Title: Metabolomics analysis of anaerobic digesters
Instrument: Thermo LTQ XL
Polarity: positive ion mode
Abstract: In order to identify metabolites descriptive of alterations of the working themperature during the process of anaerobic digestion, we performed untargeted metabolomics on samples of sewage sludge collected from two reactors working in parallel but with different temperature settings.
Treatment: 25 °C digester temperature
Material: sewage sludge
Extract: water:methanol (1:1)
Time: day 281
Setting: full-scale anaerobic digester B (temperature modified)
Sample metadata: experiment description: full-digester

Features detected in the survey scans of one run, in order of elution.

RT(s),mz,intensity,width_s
1414,123.091,2.7e5,13
1415,79.989,4.1e5,5
1415,164.079,1.4e4,15
1416,74.096,7.3e4,17
1417,171.149,7.1e4,612
1418,112.895,2.5e4,32
1418,104.992,9.7e3,8
1418,267.172,7.9e3,50
1420,146.099,1.1e4,16
1420,268.103,1.1e4,31
1421,60.044,3.8e5,7
1422,79.989,4.0e5,11
1422,164.080,1.2e4,6
1422,164.119,1.1e4,26
1422,328.321,8.0e3,30
1422,372.347,7.9e3,57
1424,83.060,1.1e4,6
1425,60.044,3.6e5,9
1425,64.015,2.3e5,17
1425,164.106,5.0e4,8
1426,74.096,7.8e4,38
1427,146.094,1.4e4,10
1427,114.893,9.5e3,17
1428,117.113,1.1e5,41
1428,124.087,1.1e4,5
1428,281.188,9.6e3,19
1428,104.107,8.0e3,16
1429,64.015,2.3e5,4
1430,123.091,2.5e5,10
1433,144.982,1.3e4,16
1433,507.328,8.3e3,21
1436,60.044,3.7e5,12
1439,287.116,7.9e4,23
1440,286.107,9.5e3,19
1441,117.113,9.7e4,32
1441,164.106,5.3e4,6
1441,326.068,1.1e4,10
1441,286.122,9.8e3,31
1443,123.091,2.5e5,11
1443,325.073,1.3e4,25
1444,124.086,1.3e4,33
1444,164.116,2.0e4,5
1444,96.921,1.3e4,8
1444,120.966,8.9e3,6
1445,96.922,1.0e4,11
1445,81.044,9.3e3,43
1447,112.895,2.0e4,11
1448,286.119,2.5e4,5
1449,146.093,1.3e4,6
1449,158.012,9.0e3,17
1450,164.120,9.6e3,31
1450,82.052,8.0e3,37
1451,164.106,3.8e4,15
1453,64.015,2.0e5,4
1453,164.118,1.3e4,7
1455,325.073,9.1e3,10
1455,123.091,1.9e5,14
1456,79.989,4.2e5,14
1457,166.114,1.3e4,14
1457,326.066,1.0e4,24
1458,146.094,9.1e3,25
1459,287.116,6.4e4,34
1462,64.015,2.1e5,10
1464,101.071,8.9e4,32
1465,151.096,8.4e3,39
1466,79.989,4.1e5,4
1466,286.119,2.0e4,6
1466,567.328,8.5e3,27
1467,81.987,1.7e4,47
1467,268.097,1.3e4,10
1468,74.096,7.2e4,33
1468,120.966,9.8e3,20
1469,64.015,2.0e5,4
1470,178.125,9.5e3,5
1472,83.060,1.0e4,19
1473,325.073,1.1e4,6
1474,60.044,3.4e5,15
1478,325.072,1.2e4,4
1478,79.989,4.0e5,13
1478,60.044,3.8e5,4
1478,286.118,2.0e4,6
1480,325.072,1.0e4,9
1482,123.091,1.8e5,6
1483,120.966,9.4e3,16
1486,81.044,9.4e3,13
1487,60.044,3.6e5,20
1487,64.015,2.3e5,8
1489,114.091,1.6e4,17
1489,325.072,1.2e4,7
1490,81.987,1.7e4,11
